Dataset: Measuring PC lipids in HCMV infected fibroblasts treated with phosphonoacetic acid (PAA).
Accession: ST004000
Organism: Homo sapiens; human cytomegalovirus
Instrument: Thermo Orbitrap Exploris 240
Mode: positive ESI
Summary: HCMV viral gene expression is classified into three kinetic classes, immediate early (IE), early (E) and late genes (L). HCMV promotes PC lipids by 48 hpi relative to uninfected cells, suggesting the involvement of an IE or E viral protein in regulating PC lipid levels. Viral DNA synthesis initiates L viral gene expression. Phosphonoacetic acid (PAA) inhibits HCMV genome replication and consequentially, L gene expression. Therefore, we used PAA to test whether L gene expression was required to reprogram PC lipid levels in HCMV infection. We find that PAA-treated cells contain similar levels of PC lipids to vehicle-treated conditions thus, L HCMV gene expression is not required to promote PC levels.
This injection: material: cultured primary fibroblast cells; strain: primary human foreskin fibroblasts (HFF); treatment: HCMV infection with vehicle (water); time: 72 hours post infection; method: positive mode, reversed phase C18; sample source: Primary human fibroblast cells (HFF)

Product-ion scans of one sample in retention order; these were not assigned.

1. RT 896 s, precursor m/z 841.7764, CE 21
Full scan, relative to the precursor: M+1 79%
mz_array: [119.9575,196.9755,233.0011,473.4328,724.2990,774.5320,841.7773]
intensity_array: [4,5,5,13,5,5,100]

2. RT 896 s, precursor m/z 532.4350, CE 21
mz_array: [81.1109,142.1227,164.0724,227.8107,293.7335]
intensity_array: [27,100,32,30,33]

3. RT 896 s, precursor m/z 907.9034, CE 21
mz_array: [97.0966,170.1114,206.1782,287.3210,355.0705,356.0701,357.0694,430.0917,458.8257,669.6525]
intensity_array: [53,57,57,54,100,71,62,68,58,64]

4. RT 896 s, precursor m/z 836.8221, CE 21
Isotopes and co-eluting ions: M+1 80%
mz_array: [102.1281,149.1264,158.9641,214.0544,370.3570,497.8959,513.5791,551.7000,688.3873]
intensity_array: [40,25,100,27,43,25,31,32,29]

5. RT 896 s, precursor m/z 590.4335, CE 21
mz_array: [63.0297,87.0110,102.1277,117.9716,285.1985,387.3370,431.9737,590.4275]
intensity_array: [14,17,100,19,19,18,15,24]

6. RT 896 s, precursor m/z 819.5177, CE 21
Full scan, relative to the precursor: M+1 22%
mz_array: [89.9067,93.8876,101.9311,120.0712,156.1749,525.9048,680.1013,743.6505]
intensity_array: [52,49,51,55,100,61,64,59]

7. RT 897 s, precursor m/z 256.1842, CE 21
mz_array: [125.1073,194.0092,256.1841]
intensity_array: [1,5,100]

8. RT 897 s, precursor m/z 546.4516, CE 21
mz_array: [58.0534,106.1326,156.1381,306.7881]
intensity_array: [38,43,100,42]

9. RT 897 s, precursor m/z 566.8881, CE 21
mz_array: [158.9640,282.2799,282.2977,283.2827,299.3058,310.3098,310.3305,311.3137,328.3408,430.9140]
intensity_array: [100,60,44,74,67,43,39,62,55,39]

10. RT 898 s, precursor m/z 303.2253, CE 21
mz_array: [73.9632,88.1125,102.1276,282.3116]
intensity_array: [9,15,100,8]

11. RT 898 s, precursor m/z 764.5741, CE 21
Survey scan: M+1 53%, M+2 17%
mz_array: [102.1276,103.1312,287.7820,335.1331,439.9225,744.9786]
intensity_array: [100,52,13,15,17,15]

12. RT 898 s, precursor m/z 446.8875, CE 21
mz_array: [86.0856,133.8274,149.0231,174.9381,257.7095,271.8166,282.2323,370.1837,422.4896]
intensity_array: [30,27,55,100,26,26,29,26,26]
